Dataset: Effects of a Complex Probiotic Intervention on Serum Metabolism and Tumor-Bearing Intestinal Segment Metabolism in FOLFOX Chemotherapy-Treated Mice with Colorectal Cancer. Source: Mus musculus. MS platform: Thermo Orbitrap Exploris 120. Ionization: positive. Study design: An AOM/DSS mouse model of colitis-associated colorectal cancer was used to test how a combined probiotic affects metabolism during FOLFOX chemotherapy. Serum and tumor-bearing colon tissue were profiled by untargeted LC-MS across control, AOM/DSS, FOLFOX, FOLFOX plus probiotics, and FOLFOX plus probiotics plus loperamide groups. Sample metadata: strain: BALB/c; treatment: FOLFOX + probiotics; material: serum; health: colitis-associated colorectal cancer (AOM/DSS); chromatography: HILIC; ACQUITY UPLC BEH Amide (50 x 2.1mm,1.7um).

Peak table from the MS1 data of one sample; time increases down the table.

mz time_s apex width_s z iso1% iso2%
781.627 28 8.2e5 8 - - -
89.738 28 7.4e5 6 - - -
133.086 28 6.9e5 5 - - -
212.149 28 6.0e5 3 - - -
81.290 28 4.3e5 7 - - -
89.514 28 3.2e5 5 - - -
829.683 28 2.6e5 6 - - -
78.287 28 1.6e6 7 - - -
727.576 28 1.4e6 7 1 34 -
581.240 28 1.3e6 3 - - -
755.608 28 1.2e6 7 - - -
253.144 28 1.1e6 2 - - -
833.653 28 9.9e5 7 - - -
256.176 28 8.6e5 4 - - -
168.123 28 7.9e5 3 - - -
173.078 28 7.1e5 3 - - -
304.285 28 6.9e5 3 - - -
431.316 28 5.3e5 5 - - -
118.086 28 5.0e5 3 - - -
90.186 28 4.2e5 7 - - -
77.951 28 3.2e5 7 - - -
689.560 29 2.7e6 7 1 48 18
344.207 29 2.3e6 3 - - -
165.076 29 2.2e6 3 - - -
321.131 29 2.1e6 3 - - -
783.638 29 2.0e6 7 1 42 -
337.105 29 1.6e6 3 - - -
135.080 29 1.3e6 3 - - -
306.264 29 9.9e5 3 - - -
316.176 29 7.9e5 3 - - -
834.644 29 7.7e5 5 - - -
305.157 29 6.6e5 3 - - -
759.623 29 5.4e5 5 - - -
90.410 29 5.0e5 7 - - -
451.165 29 4.7e5 4 - - -
685.205 29 3.1e5 5 - - -
428.374 29 2.9e5 5 - - -
81.402 29 2.2e5 3 - - -
78.511 29 1.8e5 4 - - -
84.397 29 3.0e6 3 - - -
810.650 29 1.9e6 6 - - -
280.264 29 6.3e5 3 - - -
372.260 29 5.8e5 3 - - -
398.291 29 5.5e5 3 - - -
684.204 29 4.2e5 12 - - -
370.259 29 3.8e5 3 - - -
725.560 30 1.1e6 7 1 46 -
426.358 30 9.0e5 8 1 32 -
365.158 30 7.6e5 4 - - -
245.059 30 5.1e5 3 - - -
718.594 30 4.9e5 6 - - -
185.128 30 3.6e5 3 - - -
611.186 30 3.3e5 11 - - -
760.468 30 3.1e5 5 - - -
101.071 30 2.2e5 3 - - -
758.713 30 1.9e5 3 - - -
538.432 31 2.6e6 3 1 27 -
371.228 31 2.3e6 3 1 15 -
90.179 31 2.3e6 5 - - -
409.184 31 7.3e5 4 - - -
764.602 31 5.9e5 7 - - -
348.311 31 5.7e5 3 - - -
130.086 31 5.7e5 3 - - -
122.081 31 5.2e5 12 - - -
416.286 31 4.8e5 3 - - -
122.071 31 4.3e5 11 - - -
393.210 31 3.8e5 3 - - -
200.997 31 3.5e5 7 - - -
104.071 31 2.7e5 11 - - -
766.537 31 1.7e5 3 - - -
92.844 31 2.2e6 7 - - -
111.055 31 1.4e6 7 - - -
758.499 31 1.2e6 7 - - -
786.526 31 9.1e5 7 - - -
415.254 31 8.1e5 3 - - -
760.494 31 7.3e5 7 - - -
140.002 31 6.6e5 7 - - -
116.071 31 6.3e5 3 - - -
758.454 31 4.9e5 6 - - -
460.312 31 4.6e5 3 - - -
786.480 31 4.5e5 6 - - -
764.523 31 4.0e5 4 - - -
177.066 31 3.5e5 5 - - -
759.666 31 3.4e5 5 - - -
130.159 31 3.1e5 12 - - -
158.012 31 2.6e5 5 - - -
874.668 32 2.4e6 3 1 53 -
876.684 32 2.4e6 3 1 56 -
453.210 32 9.3e5 3 - - -
91.181 32 5.9e5 3 - - -
675.544 32 5.6e5 7 1 60 -
437.236 32 4.9e5 3 - - -
827.569 32 2.7e5 5 - - -
866.663 33 2.8e6 3 - - -
825.662 33 1.9e6 3 - - -
894.695 33 1.9e6 3 1 81 -
90.957 33 1.8e6 2 - - -
878.700 33 1.6e6 2 - - -
153.066 33 1.6e6 4 - - -
497.237 33 1.1e6 2 - - -
